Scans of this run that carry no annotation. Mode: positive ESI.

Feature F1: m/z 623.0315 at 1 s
# s (> 50 %)
623.031 / 540.007
# m (10–50 %)
558.012 / 477.990 / 393.970 / 541.005 / 415.971 / 287.946
# w (≤ 10 %)
455.984 / 602.031 / 391.979 / 289.942 / 349.957 / 268.981 / 309.957 / 457.981 / 204.969 / 206.972 / 331.954 / 371.964 / 191.963 / 413.979

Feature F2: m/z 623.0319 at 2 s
# s (> 50 %)
623.030 / 540.007
# m (10–50 %)
558.016 / 477.991 / 541.013 / 475.995 / 455.987 / 393.974 / 289.946 / 351.957 / 413.976 / 331.952 / 415.970 / 559.017 / 457.976
# w (≤ 10 %)
540.118 / 291.936 / 333.954 / 456.993 / 290.925 / 478.977 / 329.953

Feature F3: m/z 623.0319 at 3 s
# s (> 50 %)
623.032 / 540.007
# m (10–50 %)
477.989 / 558.016 / 393.969 / 455.988 / 351.961 / 413.985 / 475.996
# w (≤ 10 %)
415.978 / 559.019 / 541.009 / 333.945 / 289.947 / 414.961 / 416.963 / 331.954 / 395.967 / 263.947 / 602.036 / 290.929 / 519.999

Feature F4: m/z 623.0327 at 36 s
# s (> 50 %)
623.033 / 540.007
# m (10–50 %)
558.017 / 477.992 / 475.991 / 541.011 / 455.988 / 291.937 / 415.972 / 395.968
# w (≤ 10 %)
413.976 / 354.937 / 478.974 / 247.927 / 351.959 / 309.944 / 393.971 / 456.989 / 329.954 / 332.004 / 371.976 / 269.934

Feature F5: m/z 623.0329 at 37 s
# s (> 50 %)
623.033 / 540.006
# m (10–50 %)
477.989 / 558.016 / 393.970 / 455.987 / 415.978 / 475.997 / 413.977 / 541.008 / 478.991 / 331.955
# w (≤ 10 %)
289.943 / 373.965 / 333.951 / 395.967 / 351.964 / 311.948 / 291.938 / 287.952 / 290.929 / 602.021

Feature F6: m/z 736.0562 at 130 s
# s (> 50 %)
644.011
# m (10–50 %)
115.037 / 344.941 / 623.036 / 456.845 / 508.849 / 482.658
# w (≤ 10 %)
452.741 / 492.958 / 527.112 / 536.822 / 645.008 / 483.287 / 600.828 / 487.237 / 551.839 / 505.174 / 648.393 / 516.803 / 540.010 / 562.801 / 609.876

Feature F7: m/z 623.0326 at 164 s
# s (> 50 %)
623.033 / 540.005
# m (10–50 %)
558.015 / 477.987 / 413.977 / 455.989 / 393.973 / 475.991
# w (≤ 10 %)
331.959 / 478.976 / 351.965 / 457.986 / 541.011 / 287.943 / 540.066 / 329.956 / 371.978 / 456.051 / 285.958 / 406.709 / 416.949 / 541.084

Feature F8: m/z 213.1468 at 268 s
# s (> 50 %)
159.066
# m (10–50 %)
185.068 / 158.057 / 134.066 / 173.077 / 186.052 / 96.043 / 144.046 / 144.985 / 137.096 / 137.968 / 116.044 / 156.090 / 168.074 / 186.085 / 130.062 / 172.076 / 103.051
# w (≤ 10 %)
177.040 / 116.019 / 160.074 / 49.939

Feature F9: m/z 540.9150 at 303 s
# s (> 50 %)
381.031 / 379.033 / 354.946 / 352.949
# m (10–50 %)
540.912 / 210.069 / 153.000 / 380.038 / 382.034 / 202.951 / 355.947 / 444.925 / 200.955 / 353.953
# w (≤ 10 %)
209.057 / 538.918 / 226.060 / 211.070 / 446.925 / 181.065 / 461.941 / 182.071

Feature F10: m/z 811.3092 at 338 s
# s (> 50 %)
425.138
# m (10–50 %)
426.140 / 427.130 / 409.161 / 428.242 / 646.173 / 427.193 / 426.212 / 678.933 / 757.436 / 148.120 / 155.958 / 369.226 / 693.791
# w (≤ 10 %)
157.112 / 477.080 / 486.079 / 468.354 / 418.666 / 553.087 / 797.035 / 426.253

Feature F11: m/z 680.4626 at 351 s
# s (> 50 %)
680.463
# m (10–50 %)
267.053 / 285.148 / 411.070 / 231.096 / 411.232 / 276.157 / 226.900 / 619.017 / 444.225 / 622.020 / 525.903 / 573.053 / 665.087 / 151.111 / 430.990 / 130.995 / 313.239 / 655.876 / 475.094 / 415.945 / 554.139

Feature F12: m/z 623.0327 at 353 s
# s (> 50 %)
540.006 / 623.033
# m (10–50 %)
477.992 / 415.981 / 558.016 / 455.990 / 413.977 / 393.966 / 309.947 / 475.992 / 478.977 / 435.998 / 457.984
# w (≤ 10 %)
526.834 / 292.920 / 349.964 / 371.971 / 167.937 / 247.999 / 395.975 / 441.715 / 354.943

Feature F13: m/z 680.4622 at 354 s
# s (> 50 %)
680.465 / 622.040
# m (10–50 %)
392.858 / 133.999 / 303.801 / 259.166 / 233.183 / 188.962 / 379.863 / 530.898 / 584.987 / 602.872 / 620.997 / 678.560 / 133.092 / 600.225 / 623.020 / 199.194 / 256.880 / 257.087 / 411.164 / 338.888

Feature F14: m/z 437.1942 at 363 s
# s (> 50 %)
437.192
# w (≤ 10 %)
303.112 / 244.904 / 192.893 / 350.948 / 303.178 / 311.942 / 321.005 / 310.848 / 353.179 / 323.014 / 327.142 / 372.059 / 266.970 / 302.964 / 325.021 / 280.974 / 107.083 / 235.044 / 304.124 / 307.943 / 245.063

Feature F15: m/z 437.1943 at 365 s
# s (> 50 %)
437.194
# w (≤ 10 %)
303.120 / 207.035 / 147.125 / 266.190 / 107.083 / 337.007 / 149.085 / 267.151 / 95.083 / 129.102 / 304.125 / 305.040 / 340.056 / 248.118 / 408.029 / 377.260 / 82.940 / 378.164 / 176.918 / 228.099 / 284.766

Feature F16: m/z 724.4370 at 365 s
# s (> 50 %)
437.194
# m (10–50 %)
438.200 / 439.212 / 127.003 / 436.770 / 335.216
# w (≤ 10 %)
239.106 / 313.361 / 638.988 / 504.134 / 396.171 / 511.107 / 243.134 / 602.975 / 201.967 / 294.270 / 313.313 / 348.072 / 666.488 / 325.150 / 668.511 / 263.156

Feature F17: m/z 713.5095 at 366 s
# s (> 50 %)
299.305
# m (10–50 %)
282.280 / 437.194 / 300.308 / 280.258
# w (≤ 10 %)
175.131 / 117.091 / 175.038 / 572.863 / 52.940 / 197.204 / 119.082 / 299.190 / 112.986 / 126.111 / 284.283 / 699.221 / 251.092 / 297.294 / 432.225 / 203.172 / 308.940

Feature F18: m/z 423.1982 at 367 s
# s (> 50 %)
423.201
# m (10–50 %)
202.102 / 245.156 / 193.125 / 165.013 / 227.175 / 193.078 / 153.072 / 177.080 / 225.963 / 124.116 / 285.021 / 81.068 / 313.207 / 149.090 / 392.020
# w (≤ 10 %)
223.086 / 144.954 / 178.020 / 124.075 / 264.264 / 309.969

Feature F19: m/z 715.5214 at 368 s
# s (> 50 %)
299.306
# m (10–50 %)
300.308 / 437.189 / 282.280 / 117.090 / 577.519 / 283.281 / 438.202
# w (≤ 10 %)
575.511 / 115.079 / 623.115 / 133.085 / 215.080 / 282.312 / 349.245 / 281.258 / 123.113 / 619.027 / 280.258 / 301.319 / 512.115 / 175.130

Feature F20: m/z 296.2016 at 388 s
# s (> 50 %)
184.076 / 185.082
# m (10–50 %)
159.068 / 198.091 / 168.081 / 156.078 / 108.042 / 167.072
# w (≤ 10 %)
226.122 / 158.053 / 236.103 / 109.098 / 144.082 / 170.070 / 296.203 / 93.072 / 210.090 / 154.073 / 95.056 / 91.050 / 294.178 / 160.077

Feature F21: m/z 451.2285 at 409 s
# s (> 50 %)
451.229
# m (10–50 %)
313.273 / 149.097 / 341.175 / 226.940 / 308.947 / 263.237 / 368.364 / 97.023 / 357.909 / 164.929 / 253.141 / 311.293 / 155.007 / 213.091 / 360.052 / 212.010 / 223.086 / 432.241
# w (≤ 10 %)
421.236 / 407.279 / 448.812

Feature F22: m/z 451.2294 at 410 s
# s (> 50 %)
451.233
# m (10–50 %)
147.063 / 256.097 / 186.970 / 325.749 / 103.041 / 234.937 / 449.255 / 92.961 / 311.188 / 228.009 / 305.005 / 271.090
# w (≤ 10 %)
128.067 / 149.019 / 348.187 / 383.288 / 130.053 / 358.247 / 408.117 / 303.001 / 313.267

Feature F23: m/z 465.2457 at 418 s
# s (> 50 %)
465.249
# m (10–50 %)
385.287 / 259.135 / 279.151 / 118.993 / 371.231 / 280.901 / 86.096 / 320.308 / 112.041 / 327.283 / 121.062 / 208.993 / 336.190 / 341.891 / 145.838 / 227.211 / 105.069 / 461.104 / 315.812 / 323.310 / 132.000

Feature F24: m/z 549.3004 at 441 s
# s (> 50 %)
379.170
# m (10–50 %)
380.172 / 233.111 / 546.380 / 104.991 / 379.251 / 369.245
# w (≤ 10 %)
178.094 / 234.112 / 242.291 / 248.212 / 309.105 / 269.136 / 297.065 / 397.175 / 108.085 / 133.967 / 210.130 / 381.175 / 275.127 / 301.141 / 175.017

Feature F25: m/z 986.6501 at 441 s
# s (> 50 %)
482.324 / 483.324
# m (10–50 %)
341.305 / 464.312 / 465.316 / 484.331
# w (≤ 10 %)
342.311 / 341.348 / 527.314 / 421.265 / 549.293 / 365.245 / 481.231 / 478.088 / 216.061 / 188.244 / 435.890 / 485.315 / 528.310 / 365.219 / 343.315 / 481.343

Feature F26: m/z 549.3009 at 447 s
# s (> 50 %)
379.171
# m (10–50 %)
380.173 / 104.990 / 379.235 / 233.112 / 549.294
# w (≤ 10 %)
320.230 / 379.449 / 133.088 / 223.998 / 159.062 / 234.116 / 109.102 / 147.000 / 175.162 / 351.142 / 89.058 / 352.145 / 242.276 / 487.274 / 275.124 / 163.111

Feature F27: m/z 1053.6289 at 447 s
# s (> 50 %)
549.300
# m (10–50 %)
550.300 / 379.171
# w (≤ 10 %)
519.079 / 547.509 / 543.290 / 549.703 / 205.072 / 548.352 / 552.760 / 685.220 / 1049.114 / 381.003 / 1053.633 / 433.337 / 357.174 / 508.777 / 552.346 / 1049.594 / 759.407 / 1050.615 / 547.333

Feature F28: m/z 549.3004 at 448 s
# s (> 50 %)
379.171
# m (10–50 %)
233.112 / 380.174
# w (≤ 10 %)
381.176 / 221.134 / 385.354 / 242.911 / 244.910 / 517.265 / 149.019 / 218.111 / 487.268 / 151.016 / 247.201 / 109.094 / 215.106 / 104.991 / 319.273 / 445.387 / 165.087 / 139.105 / 127.946

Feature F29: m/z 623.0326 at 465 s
# s (> 50 %)
623.030 / 540.003
# m (10–50 %)
477.986 / 455.992 / 541.017 / 393.968 / 476.001 / 415.976 / 413.984 / 558.015 / 321.244 / 331.954 / 393.187 / 311.949 / 329.953 / 204.971 / 379.170
# w (≤ 10 %)
245.938 / 102.069 / 373.960 / 520.022 / 476.039

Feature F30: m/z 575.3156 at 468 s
# s (> 50 %)
379.170
# m (10–50 %)
380.172 / 233.112
# w (≤ 10 %)
149.015 / 575.318 / 104.989 / 271.214 / 573.210 / 133.999 / 133.101 / 445.278 / 129.100 / 234.116 / 340.841 / 147.118 / 449.230 / 264.264 / 327.207 / 298.149 / 309.262 / 189.093 / 275.117

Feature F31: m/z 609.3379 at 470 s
# s (> 50 %)
609.339
# m (10–50 %)
242.285 / 467.379
# w (≤ 10 %)
311.258 / 367.178 / 185.007 / 329.134 / 366.352 / 533.484 / 202.003 / 171.105 / 243.292 / 345.167 / 227.031 / 317.121 / 337.371 / 494.341 / 441.244 / 168.990 / 380.173 / 391.162 / 337.137

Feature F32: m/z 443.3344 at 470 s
# s (> 50 %)
443.332
# m (10–50 %)
340.319 / 283.261
# w (≤ 10 %)
95.087 / 298.314 / 311.219 / 279.062 / 399.227 / 441.316 / 97.060 / 203.121 / 352.189 / 341.323 / 152.110 / 179.064 / 440.413 / 85.063 / 277.146 / 326.298 / 107.081 / 253.177 / 284.273

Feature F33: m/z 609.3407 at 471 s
# s (> 50 %)
609.342
# m (10–50 %)
379.171 / 280.155 / 607.322 / 172.003 / 264.270 / 124.995 / 322.242 / 282.145 / 265.176 / 182.088 / 194.117 / 263.043 / 574.481 / 184.068 / 444.205 / 607.508 / 300.129 / 328.337 / 492.385 / 345.239 / 285.125

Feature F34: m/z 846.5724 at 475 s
# s (> 50 %)
184.073 / 661.612 / 87.042
# m (10–50 %)
377.266 / 807.983 / 808.026 / 846.583 / 117.090 / 88.046 / 666.521 / 692.065 / 261.163 / 566.302 / 736.311 / 256.938 / 394.235 / 404.976 / 203.134 / 329.311 / 643.630 / 673.578 / 542.475

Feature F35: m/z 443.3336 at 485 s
# s (> 50 %)
443.333
# m (10–50 %)
261.244 / 125.069 / 98.981 / 225.113
# w (≤ 10 %)
301.298 / 223.131 / 201.072 / 95.048 / 185.131 / 362.111 / 176.985 / 255.013 / 184.073 / 283.141 / 107.085 / 201.907 / 319.198 / 284.269 / 358.146 / 364.315

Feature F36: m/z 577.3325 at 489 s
# s (> 50 %)
379.171
# m (10–50 %)
407.203 / 577.335 / 233.113 / 408.200 / 222.801
# w (≤ 10 %)
184.074 / 140.070 / 261.150 / 215.107 / 87.040 / 117.090 / 216.104 / 248.028 / 558.425 / 161.799 / 149.015 / 313.249 / 305.244 / 311.135 / 272.312 / 293.173

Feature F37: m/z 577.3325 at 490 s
# s (> 50 %)
379.172
# m (10–50 %)
407.199 / 380.175 / 243.131 / 149.021 / 577.332 / 408.204 / 264.270 / 575.397 / 379.231 / 259.881 / 386.326 / 185.086 / 90.064 / 217.079 / 138.922 / 458.381 / 520.264 / 519.271 / 119.010 / 233.112 / 518.364

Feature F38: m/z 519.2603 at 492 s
# s (> 50 %)
519.259
# m (10–50 %)
182.152 / 184.067 / 382.172
# w (≤ 10 %)
251.047 / 183.130 / 120.983 / 493.347 / 138.052 / 155.012 / 200.078 / 258.169 / 400.889 / 291.232 / 419.241 / 461.369 / 145.100 / 307.110 / 421.261 / 252.259 / 315.152 / 365.185

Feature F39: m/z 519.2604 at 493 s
# s (> 50 %)
519.259
# m (10–50 %)
363.173
# w (≤ 10 %)
307.109 / 243.230 / 440.142 / 364.174 / 138.047 / 210.159 / 473.289 / 144.077 / 474.505 / 184.071 / 371.154 / 355.087 / 287.092 / 344.167 / 236.149 / 422.290 / 517.355 / 403.050 / 419.232 / 481.306

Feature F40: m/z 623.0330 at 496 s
# s (> 50 %)
623.036 / 540.004 / 558.022
# m (10–50 %)
477.991 / 393.969 / 351.960 / 349.974 / 333.947 / 475.992 / 476.989 / 455.987 / 541.009 / 621.403
# w (≤ 10 %)
413.979 / 161.069 / 620.468 / 395.968 / 311.949 / 415.976 / 414.967 / 370.963 / 507.505

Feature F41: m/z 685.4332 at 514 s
# s (> 50 %)
685.435
# m (10–50 %)
353.266 / 497.284 / 609.391 / 279.258 / 259.019 / 329.220 / 216.933 / 330.968 / 349.230 / 309.720 / 329.101 / 298.135 / 241.148 / 140.068 / 223.202 / 270.897 / 313.316 / 205.112 / 245.028 / 293.244 / 272.119

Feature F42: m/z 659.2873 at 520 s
# s (> 50 %)
659.286
# m (10–50 %)
582.244
# w (≤ 10 %)
607.401 / 325.208 / 495.259 / 551.328 / 380.247 / 638.330 / 386.265 / 495.292 / 525.171 / 391.171 / 639.312 / 656.483 / 583.289 / 295.109 / 296.114 / 255.106 / 260.160 / 227.131 / 225.059 / 657.461

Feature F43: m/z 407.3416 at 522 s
# s (> 50 %)
407.345
# m (10–50 %)
184.074 / 264.267 / 265.274 / 85.098 / 149.023 / 293.203 / 155.017
# w (≤ 10 %)
228.977 / 182.086 / 196.000 / 224.177 / 304.214 / 368.391 / 227.106 / 405.404 / 118.973 / 362.323 / 275.731 / 210.052 / 405.336 / 264.296

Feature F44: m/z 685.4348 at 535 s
# s (> 50 %)
685.436
# w (≤ 10 %)
184.074 / 184.113 / 183.108 / 553.355 / 261.164 / 292.169 / 278.232 / 496.283 / 123.076 / 381.255 / 100.074 / 665.513 / 396.246 / 683.920 / 489.047 / 202.900 / 228.189 / 175.143 / 265.104 / 398.013 / 185.083

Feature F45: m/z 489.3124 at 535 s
# s (> 50 %)
489.310
# m (10–50 %)
487.337 / 219.216 / 83.092 / 487.371 / 106.082
# w (≤ 10 %)
287.169 / 313.284 / 330.274 / 339.199 / 429.938 / 363.239 / 140.077 / 206.184 / 425.318 / 139.072 / 471.306 / 277.099 / 486.513 / 224.094 / 361.154 / 487.354

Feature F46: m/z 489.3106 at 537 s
# s (> 50 %)
489.312
# m (10–50 %)
451.284 / 395.329 / 157.093 / 268.149 / 407.279 / 199.056 / 225.044 / 95.091 / 390.298 / 413.290 / 139.117 / 487.202 / 457.330 / 471.401 / 232.070 / 317.167 / 429.885 / 487.316
# w (≤ 10 %)
200.104 / 161.097 / 445.345

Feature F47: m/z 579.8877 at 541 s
# s (> 50 %)
368.352 / 87.044
# m (10–50 %)
577.372 / 397.367 / 109.099 / 327.224 / 369.354 / 316.222 / 175.135 / 100.070 / 145.089 / 434.782 / 284.973 / 167.986 / 205.132 / 555.568 / 577.465 / 394.373 / 534.334 / 104.103 / 200.115 / 437.335

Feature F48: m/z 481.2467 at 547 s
# s (> 50 %)
481.247
# m (10–50 %)
425.193 / 441.295
# w (≤ 10 %)
276.087 / 419.297 / 296.247 / 323.242 / 269.299 / 165.972 / 275.079 / 314.281 / 187.087 / 405.211 / 426.205 / 406.220 / 422.339 / 142.032 / 442.300 / 195.099 / 250.840 / 287.236 / 469.297

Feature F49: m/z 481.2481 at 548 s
# s (> 50 %)
481.252
# m (10–50 %)
425.187 / 442.302 / 253.055 / 196.092 / 101.067 / 108.118 / 157.095 / 441.296 / 327.293 / 397.308 / 153.102 / 129.070 / 200.194 / 285.181 / 217.923 / 309.115 / 339.279 / 426.183 / 153.058 / 341.248 / 159.122

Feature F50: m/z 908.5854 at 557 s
# s (> 50 %)
575.505 / 162.074
# m (10–50 %)
576.507 / 908.589 / 124.087 / 663.467 / 305.982 / 283.019 / 747.480 / 855.828 / 111.044 / 311.260 / 206.064 / 157.122 / 320.194 / 381.290 / 741.595 / 312.296 / 649.492 / 265.292 / 553.180 / 605.549

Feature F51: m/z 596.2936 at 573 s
# s (> 50 %)
596.293
# m (10–50 %)
95.083 / 311.306 / 497.271 / 284.293 / 498.264 / 312.315 / 286.008 / 546.009 / 298.991 / 338.281 / 373.352
# w (≤ 10 %)
497.359 / 327.332 / 340.340 / 310.316 / 375.367 / 553.429 / 594.599 / 129.046 / 309.326 / 358.368

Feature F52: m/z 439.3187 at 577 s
# s (> 50 %)
439.319
# m (10–50 %)
308.259 / 111.078 / 396.308 / 209.157 / 109.061 / 105.065 / 285.138 / 392.331 / 397.113 / 437.288 / 421.315 / 143.000 / 367.174 / 392.252 / 394.239 / 123.082 / 200.115 / 169.096
# w (≤ 10 %)
182.147 / 145.090 / 177.088

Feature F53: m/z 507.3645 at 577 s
# s (> 50 %)
507.364
# m (10–50 %)
195.096 / 468.350 / 505.425 / 461.293 / 268.165 / 319.302 / 105.022 / 335.256 / 285.282 / 357.262 / 299.276 / 135.102 / 289.271 / 313.268 / 123.043 / 302.172 / 359.343 / 437.227 / 112.081 / 240.269 / 251.127

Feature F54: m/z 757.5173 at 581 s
# s (> 50 %)
184.074
# w (≤ 10 %)
186.127 / 87.042 / 757.512 / 233.180 / 117.087 / 255.157 / 496.346 / 239.093 / 591.515 / 185.079 / 679.483 / 273.185 / 545.345 / 734.963 / 215.140 / 754.584 / 421.309 / 176.134 / 288.201 / 643.226 / 231.156

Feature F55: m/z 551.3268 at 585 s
# s (> 50 %)
551.325 / 264.269
# m (10–50 %)
252.269 / 298.354 / 265.270 / 549.412 / 280.265 / 282.283
# w (≤ 10 %)
133.085 / 549.489 / 278.280 / 239.173 / 179.069 / 398.346 / 408.214 / 535.532 / 315.184 / 213.106 / 217.117 / 209.111 / 247.264 / 282.325

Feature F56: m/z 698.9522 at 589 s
# s (> 50 %)
200.124 / 698.955 / 184.073 / 203.126 / 261.169 / 87.040
# m (10–50 %)
145.083 / 229.140 / 157.120 / 696.491 / 319.209 / 203.152 / 599.500 / 117.093 / 229.181 / 88.043 / 175.137 / 327.293 / 359.208 / 292.231 / 367.327 / 545.076

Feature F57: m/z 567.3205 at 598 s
# s (> 50 %)
567.320
# m (10–50 %)
310.310 / 309.327 / 283.272 / 425.395 / 311.311 / 282.279
# w (≤ 10 %)
433.354 / 565.335 / 327.337 / 173.134 / 284.296 / 565.406 / 465.769 / 441.223 / 123.122 / 95.042 / 376.280 / 142.027 / 212.097 / 217.164 / 495.712

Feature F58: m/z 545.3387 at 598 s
# s (> 50 %)
363.174 / 307.113 / 419.229
# m (10–50 %)
251.050 / 432.229 / 364.179 / 108.087 / 181.086 / 269.071 / 105.069 / 302.839 / 236.051 / 476.317 / 129.071 / 227.040 / 387.209 / 506.364 / 193.053 / 363.315 / 507.305 / 377.188 / 473.250

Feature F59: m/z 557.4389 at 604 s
# s (> 50 %)
557.437
# m (10–50 %)
264.274 / 265.271 / 457.283 / 95.083 / 101.061 / 184.068
# w (≤ 10 %)
510.340 / 375.214 / 189.088 / 452.349 / 363.160 / 433.740 / 554.574 / 515.364 / 469.319 / 544.557 / 112.020 / 135.116 / 177.125 / 447.404 / 513.354

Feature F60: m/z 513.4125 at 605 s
# s (> 50 %)
513.414
# m (10–50 %)
283.263 / 255.258 / 469.321 / 336.827 / 508.105 / 95.096 / 339.803 / 141.088 / 323.396
# w (≤ 10 %)
510.326 / 189.003 / 364.285 / 403.228 / 133.094 / 290.737 / 456.319 / 97.092 / 426.951 / 470.362 / 369.223 / 96.088

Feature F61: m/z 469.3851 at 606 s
# s (> 50 %)
469.386
# m (10–50 %)
466.532 / 301.295 / 255.248 / 370.354 / 270.235 / 312.321 / 391.213 / 227.196
# w (≤ 10 %)
147.113 / 155.066 / 218.111 / 369.287 / 440.392 / 126.129 / 309.227 / 467.343 / 406.353 / 106.051 / 442.376 / 106.970 / 312.297

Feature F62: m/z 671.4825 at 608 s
# s (> 50 %)
671.485
# m (10–50 %)
335.219 / 669.456 / 459.522 / 125.886 / 257.183 / 321.226 / 190.979 / 377.272 / 669.928 / 203.124 / 371.219 / 508.509 / 627.205 / 99.080 / 200.163 / 555.371 / 151.119 / 319.202 / 139.114 / 321.112
# w (≤ 10 %)
565.333

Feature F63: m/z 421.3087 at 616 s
# s (> 50 %)
149.023 / 421.313 / 419.341
# m (10–50 %)
403.385 / 107.042 / 198.080 / 136.120 / 342.060 / 401.036 / 281.111 / 307.231 / 167.032 / 409.331 / 283.208 / 195.180 / 151.062 / 308.315 / 332.333 / 163.142 / 329.263 / 150.133 / 148.966

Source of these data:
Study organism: Homo sapiens
Mass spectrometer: maXis
Preparation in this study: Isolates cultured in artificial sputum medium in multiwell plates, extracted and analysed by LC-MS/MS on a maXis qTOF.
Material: culture
Medium: artificial sputum medium
Study: CF Strains ASM Media
Tags: Cystic Fibrosis, isolates, pathogen
